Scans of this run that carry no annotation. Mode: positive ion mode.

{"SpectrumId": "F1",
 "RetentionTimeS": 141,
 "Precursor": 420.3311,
 "mz_values": [385.3474, 171.1392, 420.3308, 403.3057, 325.0375, 360.1873, 88.1131, 403.3496, 161.1295, 199.1531, 57.0702, 135.1200, 403.2660, 403.3298, 379.2206, 133.1013, 367.3431, 142.1319],
 "intensity_values": [10000, 8018, 5078, 1605, 895, 604, 532, 511, 431, 359, 320, 285, 255, 255, 248, 245, 244, 228]}

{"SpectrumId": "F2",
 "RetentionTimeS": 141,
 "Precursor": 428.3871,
 "mz_values": [59.0625, 411.1728, 324.3161, 370.3282, 369.1340, 311.2857, 384.1938, 327.0121, 327.0581, 88.1139, 411.1368, 375.3646, 149.0184, 327.0823, 325.3242, 102.1255],
 "intensity_values": [10000, 6707, 2887, 2701, 1924, 1767, 1571, 1087, 1087, 1034, 813, 777, 734, 725, 542, 304]}

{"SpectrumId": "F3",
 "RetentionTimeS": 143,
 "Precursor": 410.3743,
 "mz_values": [410.3739, 59.0627, 132.1372, 393.3284, 369.2180, 88.1172, 393.2794, 392.3479, 309.1726, 357.2734, 262.9961, 115.0559, 392.3116, 149.0201, 309.2073, 132.1110, 57.0687],
 "intensity_values": [10000, 2314, 861, 549, 341, 233, 211, 211, 150, 121, 104, 91, 84, 78, 75, 73, 64]}

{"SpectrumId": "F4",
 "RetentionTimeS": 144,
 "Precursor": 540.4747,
 "mz_values": [327.2020, 133.0856, 523.4214, 177.1113, 89.0598, 283.1761, 221.1378, 239.1491],
 "intensity_values": [10000, 2281, 2176, 1147, 1060, 382, 335, 319]}

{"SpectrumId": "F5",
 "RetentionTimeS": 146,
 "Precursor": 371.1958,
 "mz_values": [354.3359, 59.0629, 106.0883, 310.2927, 353.3299, 147.0690, 310.2739, 337.3098, 101.0594, 326.3037, 88.1159, 353.3051, 311.2609, 107.0894, 111.0498, 129.0537, 354.2596, 70.0709, 310.3084, 309.2867, 311.2417, 123.0805, 309.3115, 88.0808, 177.1207, 283.2628, 270.1511, 129.0588],
 "intensity_values": [10000, 6845, 3911, 3393, 3306, 2088, 1846, 1786, 1693, 1690, 1510, 1407, 1386, 1356, 1301, 1084, 1056, 1033, 989, 987, 792, 789, 658, 614, 598, 567, 554, 553]}

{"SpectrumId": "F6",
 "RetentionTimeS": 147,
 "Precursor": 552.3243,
 "mz_values": [552.3185, 88.1122, 476.2249, 184.0703, 535.4269, 517.3806, 535.2813, 279.1681, 534.3791, 149.0253, 494.2366, 476.2438, 235.1507, 534.3668, 511.2142, 205.0798, 280.1642, 279.1446, 550.5821, 449.2575, 105.1083, 185.0786, 59.0619],
 "intensity_values": [10000, 1882, 865, 776, 708, 645, 577, 398, 393, 387, 378, 371, 261, 236, 231, 195, 171, 170, 160, 144, 139, 92, 78]}

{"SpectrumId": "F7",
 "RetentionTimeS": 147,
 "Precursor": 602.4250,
 "mz_values": [602.4298, 541.2277, 149.0572, 542.2594, 567.4086, 585.3610, 543.3169, 71.0640, 324.3236, 307.2596, 468.2091, 219.1772, 324.2842, 567.3766, 71.0842, 193.0894, 585.4330, 347.2299, 324.1965, 256.2655],
 "intensity_values": [10000, 1418, 843, 797, 445, 421, 174, 157, 134, 131, 121, 110, 101, 89, 79, 78, 75, 70, 67, 60]}

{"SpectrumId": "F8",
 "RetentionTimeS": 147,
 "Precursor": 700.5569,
 "mz_values": [700.5588, 659.2874, 683.5309, 184.0724, 641.3803, 229.2162, 665.4448, 640.3287, 682.4907, 517.3815, 317.2725, 655.3275, 541.3932, 698.2049, 375.3034, 656.4590, 640.3942, 640.2045, 640.4420, 683.4829, 327.2328, 491.3806, 599.3770, 375.3181, 459.2793, 85.0986, 133.0854, 89.0616],
 "intensity_values": [10000, 2522, 900, 771, 490, 291, 278, 245, 234, 228, 192, 184, 175, 171, 167, 165, 163, 163, 136, 113, 97, 95, 79, 69, 69, 66, 62, 61]}

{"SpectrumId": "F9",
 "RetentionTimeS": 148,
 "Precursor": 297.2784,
 "mz_values": [149.0222, 256.2634, 150.0262, 280.1635, 206.0873, 205.0847, 280.2639, 121.0269, 122.0321, 279.1564, 265.2562, 279.2273, 247.2410],
 "intensity_values": [10000, 9585, 8677, 3425, 2463, 1110, 454, 349, 259, 253, 247, 227, 201]}

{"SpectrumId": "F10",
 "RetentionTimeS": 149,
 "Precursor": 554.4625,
 "mz_values": [554.4655, 537.4413, 287.2556, 229.2159, 345.3091, 89.0608, 420.1856, 371.1017, 478.2132, 257.2416, 519.4379, 494.1879, 537.2826, 175.1355, 131.1094, 355.0869, 117.0852],
 "intensity_values": [10000, 2764, 958, 843, 572, 441, 327, 264, 224, 219, 208, 177, 159, 151, 142, 129, 123]}

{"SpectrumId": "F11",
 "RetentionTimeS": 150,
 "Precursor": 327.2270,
 "mz_values": [327.2272, 215.0231, 251.0024, 98.9833, 174.9894, 310.3036, 286.1720, 62.0623, 233.0320, 153.0709, 152.0649, 310.2577, 309.2988, 310.2761, 84.0840],
 "intensity_values": [10000, 220, 189, 156, 146, 118, 113, 99, 92, 83, 62, 59, 59, 56, 55]}

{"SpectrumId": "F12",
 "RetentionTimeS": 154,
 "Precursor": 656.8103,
 "mz_values": [639.3120, 637.3071, 583.2499, 656.8097, 581.2443, 640.3170, 527.1826, 582.2462, 654.3312, 526.1831, 525.1779, 638.3141, 337.0278],
 "intensity_values": [10000, 5596, 3611, 1882, 1758, 1066, 908, 870, 826, 420, 399, 334, 228]}

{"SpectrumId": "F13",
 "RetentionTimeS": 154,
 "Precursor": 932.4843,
 "mz_values": [637.3066, 654.3316, 932.4826, 581.2393],
 "intensity_values": [10000, 4316, 1383, 1124]}

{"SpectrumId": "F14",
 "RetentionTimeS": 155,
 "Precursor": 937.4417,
 "mz_values": [659.2888, 937.4425, 301.1408, 637.3036, 638.3131, 583.3838, 655.3310, 584.3951, 654.3341, 219.1739],
 "intensity_values": [10000, 9780, 3442, 1046, 670, 426, 399, 300, 257, 216]}

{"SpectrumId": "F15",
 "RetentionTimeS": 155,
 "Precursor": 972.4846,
 "mz_values": [637.3057, 654.3321, 972.4826, 581.2435, 638.3129, 525.1808, 655.3319],
 "intensity_values": [10000, 3979, 2751, 1918, 933, 304, 279]}

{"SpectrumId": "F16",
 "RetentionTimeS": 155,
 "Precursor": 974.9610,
 "mz_values": [637.3056, 659.2877, 974.9636, 654.3333, 638.3077, 581.2412, 639.3130, 660.2944, 966.4528, 655.3431, 640.3138, 525.1789],
 "intensity_values": [10000, 7114, 6548, 2031, 1537, 1533, 632, 458, 413, 334, 304, 229]}

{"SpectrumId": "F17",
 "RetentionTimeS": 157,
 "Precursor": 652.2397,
 "mz_values": [635.2903, 579.2295, 581.2700, 523.1710, 637.2915, 637.3151, 184.0739],
 "intensity_values": [10000, 718, 554, 526, 483, 483, 442]}

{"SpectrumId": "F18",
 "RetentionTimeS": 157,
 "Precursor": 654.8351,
 "mz_values": [637.3058, 581.2431, 638.3118, 525.1812, 582.2481, 393.0879, 337.0246, 469.1188, 526.1852, 654.8315],
 "intensity_values": [10000, 6465, 4692, 2048, 1445, 679, 671, 439, 403, 315]}

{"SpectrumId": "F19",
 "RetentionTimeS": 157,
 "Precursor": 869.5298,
 "mz_values": [465.4522, 637.3046, 869.5341, 581.2465, 659.2718, 525.1900, 551.3858, 638.3217, 581.2819, 638.3052],
 "intensity_values": [10000, 7266, 6211, 1547, 521, 465, 464, 366, 311, 226]}

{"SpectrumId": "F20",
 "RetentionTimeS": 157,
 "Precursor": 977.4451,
 "mz_values": [659.2868, 977.4374, 660.2948],
 "intensity_values": [10000, 8032, 777]}

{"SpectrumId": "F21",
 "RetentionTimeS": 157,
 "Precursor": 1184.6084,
 "mz_values": [531.2744, 1184.6040, 548.2980, 397.2043, 637.3044, 411.1782, 119.0851],
 "intensity_values": [10000, 4919, 1414, 646, 565, 254, 228]}

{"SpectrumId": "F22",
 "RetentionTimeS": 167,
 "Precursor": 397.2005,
 "mz_values": [397.2022, 119.0851, 263.1302, 133.0634, 129.0489, 135.0801, 337.2807, 315.2217, 171.1223, 83.0476, 121.0377, 69.0372, 107.0894, 205.1018, 59.0600, 118.0808],
 "intensity_values": [10000, 4653, 2415, 768, 557, 392, 338, 327, 321, 279, 270, 204, 190, 176, 141, 133]}

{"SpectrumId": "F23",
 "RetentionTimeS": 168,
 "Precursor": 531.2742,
 "mz_values": [531.2755, 119.0859, 397.2021, 133.0642, 263.1285, 411.1828, 307.1188, 235.1495, 243.1032, 261.1126, 135.0815, 237.1624],
 "intensity_values": [10000, 4626, 1188, 896, 862, 826, 471, 266, 224, 117, 97, 96]}

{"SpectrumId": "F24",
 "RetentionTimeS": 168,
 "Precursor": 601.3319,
 "mz_values": [601.3297, 71.0615, 533.2886, 583.2064, 565.2777, 541.2925, 220.1723, 219.1786, 89.0639, 133.0880, 221.1398],
 "intensity_values": [10000, 2157, 302, 210, 207, 202, 194, 193, 164, 151, 129]}

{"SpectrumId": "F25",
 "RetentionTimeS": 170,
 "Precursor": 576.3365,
 "mz_values": [531.2740, 576.3305, 119.0850, 397.1991, 263.1291, 280.1630, 133.0635, 307.1162, 411.1799, 149.0224, 281.1678, 184.0755],
 "intensity_values": [10000, 7114, 2169, 1102, 1005, 417, 412, 410, 403, 224, 219, 218]}

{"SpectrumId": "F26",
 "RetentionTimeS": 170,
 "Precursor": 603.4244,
 "mz_values": [325.2726, 562.2404, 586.3809, 453.2621, 543.3010, 325.1468, 541.3008, 324.2849, 469.2042],
 "intensity_values": [10000, 1851, 567, 332, 296, 281, 272, 220, 211]}

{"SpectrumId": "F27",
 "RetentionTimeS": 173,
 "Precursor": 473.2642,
 "mz_values": [473.2650, 59.0628, 413.2576, 456.3620, 413.2171, 455.3661, 301.1301, 88.1123],
 "intensity_values": [10000, 1360, 450, 355, 169, 142, 115, 109]}

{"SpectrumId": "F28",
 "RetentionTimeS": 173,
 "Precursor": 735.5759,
 "mz_values": [379.2797, 735.5707],
 "intensity_values": [10000, 1122]}

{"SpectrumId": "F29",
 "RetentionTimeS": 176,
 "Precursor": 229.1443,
 "mz_values": [176.1534, 127.0779, 95.0878, 148.1162, 187.1511, 229.1417, 212.1687, 109.1068, 59.0648, 194.1665, 96.0883],
 "intensity_values": [10000, 8496, 7347, 6114, 6013, 5703, 5487, 5247, 3861, 3501, 1232]}

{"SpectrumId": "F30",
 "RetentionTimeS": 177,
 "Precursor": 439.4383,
 "mz_values": [439.4391, 296.2941, 422.4062, 305.2365, 59.0617, 379.1839, 175.0459, 226.1858, 88.1140, 379.2732],
 "intensity_values": [10000, 2369, 1046, 626, 422, 294, 200, 170, 142, 73]}

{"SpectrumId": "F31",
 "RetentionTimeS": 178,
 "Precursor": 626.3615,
 "mz_values": [626.3629, 88.1129, 184.0721, 59.0648, 220.1901, 564.2197],
 "intensity_values": [10000, 1465, 208, 84, 65, 52]}

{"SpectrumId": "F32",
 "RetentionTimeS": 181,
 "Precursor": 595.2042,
 "mz_values": [595.2007, 317.1163, 59.0625, 535.3379, 301.1455],
 "intensity_values": [10000, 3640, 1730, 1592, 239]}

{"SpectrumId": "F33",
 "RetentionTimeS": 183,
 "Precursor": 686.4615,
 "mz_values": [408.3073, 221.1753, 250.1790, 391.2832, 669.3344, 362.2992, 279.1600, 266.1805, 149.0215, 669.4959, 301.1373, 613.2523, 406.2955, 668.4133, 266.1635, 651.4016, 391.3089, 220.1686],
 "intensity_values": [10000, 2459, 2346, 2032, 1841, 1387, 1153, 918, 879, 706, 651, 528, 516, 463, 348, 261, 253, 202]}

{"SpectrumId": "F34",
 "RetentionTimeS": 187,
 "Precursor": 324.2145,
 "mz_values": [324.2192, 149.0231, 279.1597, 205.0881, 84.0830, 264.2248, 247.2447, 97.0727, 219.1045, 181.0477, 307.1605, 89.0637, 307.2614, 59.0625],
 "intensity_values": [10000, 5068, 3484, 1493, 484, 429, 415, 390, 260, 237, 231, 166, 154, 135]}

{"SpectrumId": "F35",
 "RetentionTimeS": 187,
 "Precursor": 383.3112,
 "mz_values": [301.1411, 309.2145, 323.2218, 365.3082, 81.0698, 291.2756, 247.2414, 119.0814, 95.0871, 323.2372, 291.2595, 171.1075, 135.1129, 79.0537, 88.1112, 157.1050],
 "intensity_values": [10000, 1246, 817, 773, 479, 447, 436, 404, 361, 326, 263, 252, 242, 236, 210, 203]}

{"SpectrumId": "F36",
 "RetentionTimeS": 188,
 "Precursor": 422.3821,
 "mz_values": [405.3583, 422.3853, 387.3306, 59.0623, 195.1205, 405.2591, 133.0860, 223.1578, 89.0583, 405.2903, 387.2810, 88.1170, 404.2800, 177.1116, 149.0219, 363.2656, 321.2206, 71.0855, 405.1596],
 "intensity_values": [10000, 4368, 2018, 1092, 1024, 830, 595, 582, 568, 484, 338, 290, 276, 275, 266, 262, 246, 242, 208]}

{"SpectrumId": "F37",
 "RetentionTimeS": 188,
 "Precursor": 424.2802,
 "mz_values": [323.2224, 424.2787, 407.3647, 239.1516, 309.2176, 383.2434, 407.3060, 407.3274, 389.3213, 237.1491, 265.1733, 407.3459, 389.2690, 309.1981, 133.0821, 422.2790, 389.3658, 219.1776, 88.1119, 71.0801, 149.0210, 140.0074, 407.2675],
 "intensity_values": [10000, 6975, 2860, 2512, 1945, 1894, 1744, 1673, 1432, 851, 844, 697, 613, 608, 479, 426, 409, 307, 292, 262, 253, 245, 209]}

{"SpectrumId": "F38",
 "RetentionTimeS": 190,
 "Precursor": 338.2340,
 "mz_values": [59.0619, 280.1725, 60.0818, 60.0635, 280.1080, 256.2520, 321.2439, 60.0897, 149.0233, 321.1415, 279.1575, 279.0939, 84.0789, 336.1900],
 "intensity_values": [10000, 3401, 1872, 1775, 972, 930, 780, 619, 532, 520, 485, 485, 266, 266]}

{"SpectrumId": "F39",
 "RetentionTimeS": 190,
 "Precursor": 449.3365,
 "mz_values": [367.2810, 449.3349, 59.0624, 389.2586, 243.0230, 104.9936, 315.2335, 414.3507, 307.2493, 408.3356],
 "intensity_values": [10000, 6880, 3325, 3135, 822, 714, 492, 460, 363, 228]}

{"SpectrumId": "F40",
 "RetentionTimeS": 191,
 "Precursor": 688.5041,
 "mz_values": [688.5047, 177.0903, 653.4460, 503.3073, 629.4794, 483.3798, 647.4542, 397.2332, 671.5054, 227.1213, 344.3429, 149.0209, 433.0705, 393.2949, 133.0644, 671.4741, 150.0286, 149.0165, 392.2800, 392.2996],
 "intensity_values": [10000, 1467, 856, 654, 422, 323, 214, 168, 163, 158, 156, 137, 131, 125, 121, 109, 103, 77, 62, 62]}

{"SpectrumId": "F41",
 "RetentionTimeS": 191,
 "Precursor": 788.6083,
 "mz_values": [788.6035, 443.2628, 728.5434, 309.2105, 444.2720, 647.4924, 184.0736, 629.4728, 752.5458, 770.4958, 443.2828, 728.5670, 611.4709, 771.5984, 383.2533, 504.1782, 133.0839, 603.5428, 444.2924, 770.5422, 728.5137, 668.5313, 504.2178, 402.2492, 401.2704, 771.5631, 770.4814, 728.4724],
 "intensity_values": [10000, 1591, 1338, 1266, 1207, 791, 781, 657, 629, 591, 571, 398, 364, 364, 352, 294, 283, 282, 276, 273, 265, 254, 220, 197, 197, 182, 182, 177]}

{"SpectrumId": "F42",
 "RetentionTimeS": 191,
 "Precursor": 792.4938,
 "mz_values": [792.4883, 486.3534, 184.0687, 184.0834, 732.5210, 59.0661],
 "intensity_values": [10000, 300, 253, 230, 138, 78]}

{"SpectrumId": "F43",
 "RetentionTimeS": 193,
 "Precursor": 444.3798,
 "mz_values": [444.3793, 59.0624, 324.2289, 310.2139, 384.2580, 323.2237, 309.2014, 385.2329, 185.1174, 403.2525, 383.2473],
 "intensity_values": [10000, 3398, 2058, 1259, 574, 535, 202, 153, 119, 119, 72]}

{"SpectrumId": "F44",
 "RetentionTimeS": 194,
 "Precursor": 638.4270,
 "mz_values": [638.4264, 59.0625, 582.2541, 603.5372, 621.3278, 339.2820, 526.2009, 581.2319, 636.3949, 526.1721, 133.0858, 620.4914, 597.3936, 621.3593, 581.2675, 578.4568, 536.2921, 621.3048, 394.0853, 393.0940, 338.0208],
 "intensity_values": [10000, 1097, 763, 405, 231, 219, 213, 174, 156, 130, 107, 103, 101, 77, 75, 74, 72, 64, 61, 61, 57]}

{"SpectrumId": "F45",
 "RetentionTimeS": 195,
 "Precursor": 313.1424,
 "mz_values": [149.0230, 91.0547, 313.1458, 205.0853, 121.0266, 281.2481, 271.2687, 239.0701, 65.0398, 295.2401, 295.3056, 212.1285, 253.1656, 170.0745],
 "intensity_values": [10000, 7671, 5078, 3403, 669, 556, 546, 537, 395, 380, 380, 362, 264, 216]}

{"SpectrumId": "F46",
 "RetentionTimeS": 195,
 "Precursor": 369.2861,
 "mz_values": [369.2880, 324.3281, 329.2411, 59.0628],
 "intensity_values": [10000, 1031, 77, 73]}

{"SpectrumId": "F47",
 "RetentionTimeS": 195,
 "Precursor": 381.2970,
 "mz_values": [381.2981, 323.2330, 364.2650, 149.0233, 102.1283, 150.0252, 364.3602, 103.1284, 363.3204, 364.2430, 247.1406, 256.1217, 250.1641, 58.0733, 83.0880, 103.0840],
 "intensity_values": [10000, 1117, 895, 564, 474, 404, 290, 215, 193, 121, 120, 81, 80, 77, 69, 51]}

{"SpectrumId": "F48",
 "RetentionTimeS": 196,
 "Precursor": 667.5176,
 "mz_values": [667.5165, 607.5008, 323.2267, 309.2080, 383.2495, 341.2338, 301.1304, 625.5332],
 "intensity_values": [10000, 4790, 3171, 1488, 561, 199, 111, 98]}

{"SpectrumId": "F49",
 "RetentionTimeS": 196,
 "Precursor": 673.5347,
 "mz_values": [673.5366, 329.2421, 613.5052, 367.2816, 389.2581, 484.3737, 631.5021, 532.4091, 468.3769, 638.4664, 631.5331],
 "intensity_values": [10000, 8794, 2666, 1530, 818, 421, 360, 352, 207, 193, 192]}

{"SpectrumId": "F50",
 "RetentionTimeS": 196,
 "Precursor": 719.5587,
 "mz_values": [719.5663, 413.2654, 659.2749, 329.2423, 184.0742, 659.3860, 601.3575, 301.1407, 441.2968, 659.3093],
 "intensity_values": [10000, 5449, 1809, 1771, 1250, 329, 210, 148, 135, 110]}

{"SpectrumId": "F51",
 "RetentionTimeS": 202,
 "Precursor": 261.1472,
 "mz_values": [98.9763, 158.9973, 99.9771, 200.9691, 159.9950, 226.1466, 140.0003, 220.0593],
 "intensity_values": [10000, 5694, 4514, 4267, 3806, 2264, 1336, 1116]}

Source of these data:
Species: Homo sapiens
Dose: 200 uM
Medium: delipidated serum DMEM
Strain: HuH-7_Lok
Time: 24 hours
Genotype: LOC antisense knockdown
Material: cells
Method: positive mode QTOF
Treatment: BSA-oleic acid
Study: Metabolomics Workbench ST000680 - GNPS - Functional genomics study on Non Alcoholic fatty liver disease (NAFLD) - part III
